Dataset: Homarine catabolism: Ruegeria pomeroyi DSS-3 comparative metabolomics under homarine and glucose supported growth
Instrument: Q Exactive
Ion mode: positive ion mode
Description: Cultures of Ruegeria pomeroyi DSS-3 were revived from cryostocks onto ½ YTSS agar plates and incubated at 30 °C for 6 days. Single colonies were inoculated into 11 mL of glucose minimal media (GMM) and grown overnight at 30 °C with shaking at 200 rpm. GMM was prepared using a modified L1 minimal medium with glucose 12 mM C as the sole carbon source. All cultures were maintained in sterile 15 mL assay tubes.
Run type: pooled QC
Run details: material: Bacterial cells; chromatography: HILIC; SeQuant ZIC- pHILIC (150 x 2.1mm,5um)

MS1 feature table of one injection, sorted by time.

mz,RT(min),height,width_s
304.162,12.93,1.6e4,25
109.029,12.93,1.5e4,15
484.117,12.95,1.7e5,16
506.099,12.95,6.1e4,17
428.037,12.95,6.0e4,23
141.000,12.95,5.5e4,18
198.965,12.98,4.5e4,10
550.063,13.00,1.7e4,15
280.900,13.03,1.9e4,60
300.885,13.05,4.0e4,55
60.067,13.05,1.9e4,7
278.903,13.07,1.1e5,82
427.095,13.07,3.6e4,16
313.030,13.10,2.3e4,15
143.154,13.10,1.8e4,110
279.903,13.12,2.1e4,42
219.005,13.13,3.0e4,13
353.906,13.13,1.6e4,59
372.855,13.13,1.5e4,44
294.877,13.15,2.5e4,57
273.037,13.15,1.7e4,14
291.119,13.15,1.7e4,12
375.887,13.17,1.5e4,52
400.888,13.20,7.5e4,61
356.881,13.20,6.0e4,64
240.918,13.20,3.3e4,49
378.862,13.22,2.7e4,38
197.122,13.25,4.2e4,51
168.946,13.25,4.2e4,57
148.073,13.27,1.9e4,43
438.829,13.27,1.6e4,41
228.232,13.27,1.5e4,202
107.967,13.28,1.9e4,38
316.954,13.28,1.7e4,50
315.921,13.32,2.5e4,57
202.922,13.33,3.6e4,53
291.130,13.33,2.5e4,12
144.928,13.37,1.4e5,58
218.936,13.37,7.3e4,63
140.959,13.37,5.2e4,59
167.013,13.37,1.5e4,62
62.983,13.38,1.3e5,69
138.091,13.38,6.0e4,6
78.956,13.38,4.8e4,66
60.067,13.38,2.2e4,13
322.910,13.38,2.0e4,59
143.011,13.38,1.6e4,49
162.929,13.40,3.3e4,56
160.901,13.40,1.7e4,54
157.029,13.42,2.8e4,80
184.920,13.42,1.7e4,36
275.928,13.43,2.4e4,61
203.956,13.45,3.3e4,51
399.891,13.45,2.1e4,45
234.918,13.47,3.3e4,51
368.054,13.50,2.5e4,16
96.958,13.50,2.3e4,52
391.032,13.52,1.5e5,16
469.010,13.52,4.8e4,16
413.015,13.52,4.6e4,15
157.042,13.54,3.7e4,13
447.028,13.55,3.9e4,14
490.992,13.55,2.1e4,16
258.996,13.55,1.6e4,10
166.065,13.57,1.9e4,71
217.970,13.58,7.8e4,11
299.085,13.58,3.3e4,12
98.985,13.58,2.9e4,34
233.944,13.58,1.9e4,9
277.103,13.60,1.6e5,12
278.064,13.60,4.6e4,15
382.978,13.60,2.4e4,13
239.952,13.60,2.3e4,8
321.067,13.60,1.6e4,8
106.053,13.60,1.5e4,8
127.039,13.62,3.3e4,14
140.011,13.62,1.6e4,14
283.019,13.64,1.0e5,14
87.092,13.64,4.6e4,4
252.046,13.64,2.7e4,100
156.991,13.64,2.6e4,6
243.027,13.64,2.2e4,14
207.005,13.64,1.7e4,13
360.996,13.65,4.3e4,15
225.016,13.65,4.0e4,13
305.001,13.65,3.8e4,12
261.037,13.65,3.3e4,14
141.051,13.65,2.1e4,77
263.088,13.70,2.7e4,15
338.886,13.70,2.3e4,18
142.948,13.70,1.8e4,14
416.862,13.70,1.7e4,59
220.925,13.73,2.3e4,13
140.037,13.73,2.0e4,25
529.987,13.73,1.5e4,9
508.003,13.75,6.5e4,21
180.894,13.77,7.6e4,10
744.082,13.79,1.6e4,23
204.913,13.80,2.7e4,10
106.053,13.80,2.2e4,41
160.035,13.80,1.8e4,10
306.852,13.80,1.7e4,5
166.916,13.80,1.6e4,5
340.081,13.82,7.9e4,9
284.870,13.82,3.8e4,8
239.923,13.82,2.8e4,10
140.021,13.82,2.6e4,99
300.844,13.82,2.2e4,8
404.819,13.82,1.9e4,5
183.965,13.83,1.2e5,14
158.913,13.83,5.9e4,16
240.957,13.83,4.3e4,9
264.884,13.83,2.6e4,8
270.148,13.83,2.3e4,10
278.862,13.85,8.1e4,11
220.916,13.85,7.0e4,12
382.837,13.85,5.8e4,10
340.865,13.85,4.1e4,8
398.812,13.85,3.4e4,8
60.067,13.85,2.3e4,9
417.846,13.85,1.9e4,7
144.934,13.85,1.8e4,12
502.787,13.85,1.6e4,5
335.910,13.85,1.5e4,9
141.000,13.87,6.0e4,51
240.906,13.87,2.9e4,11
338.924,13.87,2.7e4,11
261.942,13.87,2.1e4,16
297.898,13.87,1.8e4,12
412.891,13.87,1.6e4,11
257.933,13.89,8.8e4,13
86.061,13.89,7.2e4,5
377.882,13.89,3.1e4,9
236.890,13.89,1.9e4,19
492.876,13.89,1.8e4,10
273.906,13.89,1.6e4,13
450.904,13.89,1.5e4,9
372.926,13.90,3.4e4,13
487.921,13.90,2.7e4,12
602.915,13.92,2.3e4,10
176.962,13.92,2.0e4,16
717.908,13.92,1.5e4,12
215.081,13.93,1.2e5,14
445.949,13.93,1.5e4,13
422.036,13.95,1.7e4,17
486.859,13.95,1.6e4,12
635.142,13.98,2.2e4,11
673.072,13.98,1.5e4,12
669.079,14.00,1.3e5,13
259.092,14.00,3.3e4,10
161.096,14.00,2.9e4,332
186.956,14.00,2.4e4,7
733.109,14.00,1.8e4,9
191.103,14.01,8.6e4,14
307.083,14.01,5.7e4,15
674.074,14.01,5.3e4,13
87.092,14.05,2.8e4,7
60.067,14.05,2.0e4,9
160.019,14.05,1.5e4,8
769.043,14.07,1.6e4,14
138.091,14.08,7.0e4,571
177.045,14.08,3.3e4,8
767.046,14.08,3.3e4,12
711.127,14.10,1.3e5,15
244.024,14.10,3.1e4,19
115.095,14.10,2.4e4,144
325.999,14.10,1.5e4,21
115.123,14.11,4.0e4,120
60.067,14.11,3.2e4,4
210.058,14.11,3.0e4,34
440.993,14.11,1.7e4,18
307.585,14.11,1.5e4,17
250.026,14.13,7.2e4,8
333.969,14.13,5.5e4,12
366.909,14.13,4.9e4,12
112.062,14.13,4.2e4,21
93.045,14.13,2.7e4,162
711.991,14.13,2.3e4,8
154.123,14.13,1.7e4,96
714.950,14.13,1.7e4,8
80.050,14.14,1.2e5,193
460.983,14.14,1.1e5,7
249.020,14.14,9.1e4,8
597.959,14.14,7.7e4,8
179.010,14.14,7.5e4,13
116.002,14.14,6.8e4,8
134.025,14.14,6.4e4,9
345.989,14.14,5.0e4,7
481.904,14.14,4.3e4,9
881.487,14.14,4.3e4,13
577.974,14.14,3.7e4,7
407.936,14.14,3.4e4,10
596.997,14.14,2.6e4,7
231.994,14.14,2.6e4,7
96.056,14.14,2.4e4,24
100.087,14.14,2.2e4,11
202.997,14.14,2.0e4,12
278.012,14.14,1.9e4,12
290.962,14.14,1.9e4,11
236.985,14.14,1.8e4,18
484.961,14.14,1.7e4,8
268.951,14.14,1.6e4,25
261.005,14.14,1.5e4,12
114.055,14.14,1.5e4,110
575.977,14.16,1.5e5,7
367.971,14.16,9.1e4,11
482.965,14.16,7.3e4,10
134.027,14.16,6.4e4,9
364.013,14.16,5.9e4,7
712.953,14.16,4.9e4,18
153.957,14.16,4.0e4,13
765.495,14.16,4.0e4,12
650.501,14.16,3.6e4,10
766.493,14.16,3.5e4,13
60.067,14.16,3.4e4,5
690.972,14.16,3.4e4,6
462.979,14.16,2.4e4,7
211.005,14.16,2.0e4,22
772.040,14.16,1.9e4,13
556.138,14.16,1.8e4,9
186.185,14.16,1.6e4,65
350.945,14.16,1.6e4,7
140.011,14.16,1.5e4,33
232.991,14.18,1.3e5,8
292.942,14.18,6.8e4,13
235.951,14.18,4.2e4,14
596.897,14.18,2.4e4,9
254.973,14.18,2.3e4,12
232.999,14.18,2.2e4,8
234.185,14.18,2.2e4,48
142.123,14.18,2.0e4,67
882.965,14.18,1.8e4,14
711.891,14.18,1.8e4,17
465.925,14.18,1.7e4,10
242.223,14.18,1.7e4,152
880.489,14.19,4.3e4,12
139.979,14.19,1.8e4,13
61.062,14.19,1.7e4,18
172.097,14.19,1.7e4,93
169.122,14.19,1.5e4,181
260.001,14.21,1.5e5,17
122.547,14.22,2.8e4,33
60.067,14.22,2.7e4,5
823.491,14.22,1.8e4,13
218.975,14.25,5.7e4,20
163.075,14.25,2.6e4,394
825.468,14.29,1.7e4,16
100.076,14.31,1.1e5,35
248.077,14.31,5.4e4,10
827.946,14.31,2.3e4,24
256.227,14.31,1.7e4,51
278.087,14.32,1.6e4,11
256.264,14.34,2.3e4,92
717.908,14.34,1.7e4,7
215.081,14.35,1.1e5,11
492.876,14.35,1.9e4,9
187.000,14.35,1.5e4,40
487.921,14.37,3.1e4,6
602.915,14.37,2.4e4,8
412.891,14.37,1.5e4,18
257.933,14.39,1.0e5,12
372.927,14.39,3.9e4,10
607.870,14.39,1.5e4,8
377.882,14.41,2.7e4,13
492.324,14.41,2.5e4,78
273.906,14.41,2.0e4,11
176.962,14.42,3.4e4,24
338.924,14.42,3.2e4,28
398.811,14.42,2.5e4,18
297.897,14.42,2.0e4,14
417.846,14.42,1.6e4,13
278.862,14.44,8.5e4,27
382.837,14.44,6.3e4,17
264.884,14.44,2.4e4,22
168.990,14.44,1.5e4,12
455.859,14.44,1.5e4,12
183.965,14.46,1.3e5,34
220.916,14.46,6.5e4,36
147.077,14.46,4.0e4,31
215.016,14.46,2.5e4,22
270.148,14.46,2.2e4,19
254.939,14.46,1.8e4,64
460.814,14.46,1.5e4,13
133.061,14.46,1.5e4,98
158.913,14.47,6.7e4,52
84.045,14.47,5.0e4,45
340.865,14.47,3.0e4,26
294.206,14.47,2.6e4,33
240.906,14.47,2.5e4,16
404.819,14.47,1.7e4,26
354.026,14.49,2.3e4,27
261.942,14.49,1.7e4,19
171.076,14.49,1.5e4,58
64.017,14.50,8.5e4,12
356.076,14.50,2.5e4,11
319.879,14.50,1.6e4,37
123.056,14.53,4.1e4,73
190.107,14.54,1.1e5,170
236.890,14.54,1.7e4,40
300.844,14.56,2.5e4,31
306.852,14.57,1.6e4,33
180.894,14.59,7.5e4,127
144.934,14.59,1.9e4,47
396.870,14.59,1.7e4,27
284.870,14.61,4.0e4,35
318.893,14.63,3.2e4,36
198.944,14.63,2.8e4,41
281.983,14.64,2.2e4,27
61.042,14.64,1.5e4,60
139.050,14.66,1.6e4,45
338.886,14.68,2.5e4,118
239.923,14.70,3.6e4,169
224.979,14.70,1.6e4,34
60.067,14.80,2.7e4,60
86.061,14.82,1.0e5,92
240.957,14.82,5.3e4,137
276.921,14.82,2.3e4,108
106.087,14.83,7.1e4,198
100.076,14.85,1.0e5,6
92.071,14.85,1.9e4,119
261.121,14.90,3.8e4,31
108.057,14.95,1.5e4,92
141.000,14.99,6.7e4,70
97.076,15.02,1.3e5,3
113.108,15.02,3.7e4,5
367.094,15.02,3.1e4,80
274.274,15.02,2.7e4,256
127.050,15.02,2.0e4,6
100.087,15.02,1.8e4,8
111.092,15.04,1.2e5,3
141.114,15.04,1.2e5,108
126.103,15.04,1.1e5,5
117.103,15.04,6.9e4,4
124.087,15.04,6.7e4,5
103.087,15.04,6.6e4,4
140.082,15.04,5.7e4,5
112.087,15.04,5.6e4,4
100.051,15.04,5.1e4,4
117.066,15.04,5.0e4,5
115.087,15.04,4.7e4,4
129.102,15.04,4.3e4,3
109.076,15.04,4.1e4,5
210.058,15.04,3.8e4,5
127.087,15.04,3.7e4,5
99.092,15.04,3.1e4,4
127.062,15.04,3.0e4,6
170.027,15.04,3.0e4,6
136.087,15.04,2.9e4,7
145.097,15.04,2.9e4,5
146.093,15.04,2.6e4,35
154.098,15.04,2.6e4,4
150.103,15.04,2.5e4,4
128.082,15.04,2.3e4,7
130.967,15.04,2.1e4,8
153.077,15.04,1.6e4,14
103.051,15.04,1.5e4,18
106.053,15.05,1.6e4,21
262.897,15.07,2.1e4,73
60.058,15.17,1.4e5,35
151.131,15.18,1.5e4,69
141.000,15.22,5.2e4,5
84.064,15.24,1.1e5,133
106.053,15.24,1.7e4,120
483.992,15.24,1.6e4,24
222.113,15.25,2.3e4,175
149.117,15.27,1.5e4,203
234.077,15.30,8.8e4,198
226.180,15.38,3.1e4,564
105.043,15.40,7.2e4,45
141.000,15.40,5.6e4,16
340.875,15.40,1.9e4,79
164.126,15.43,7.3e4,95
140.959,15.47,4.1e4,52
151.097,15.48,1.7e4,46
141.000,15.53,6.2e4,6
140.037,15.55,1.5e4,72
392.288,15.56,2.1e4,7
63.064,15.61,2.5e4,133
250.178,15.61,2.2e4,89
211.169,15.61,2.0e4,75
204.913,15.64,3.3e4,150
201.102,15.64,1.7e4,68
205.947,15.64,1.7e4,79
240.918,15.66,2.7e4,35
183.975,15.66,1.7e4,86
234.911,15.66,1.5e4,57
62.983,15.69,1.4e5,410
294.877,15.69,1.7e4,116
316.188,15.72,3.4e4,135
316.954,15.74,1.8e4,102
84.912,15.74,1.8e4,149
220.887,15.76,2.0e4,52
750.294,15.77,2.4e4,19
275.928,15.77,2.1e4,139
124.041,15.77,1.8e4,43
239.932,15.77,1.6e4,106
149.112,15.80,4.2e4,87
300.885,15.80,2.8e4,65
218.984,15.85,2.4e4,139
277.098,15.85,2.4e4,82
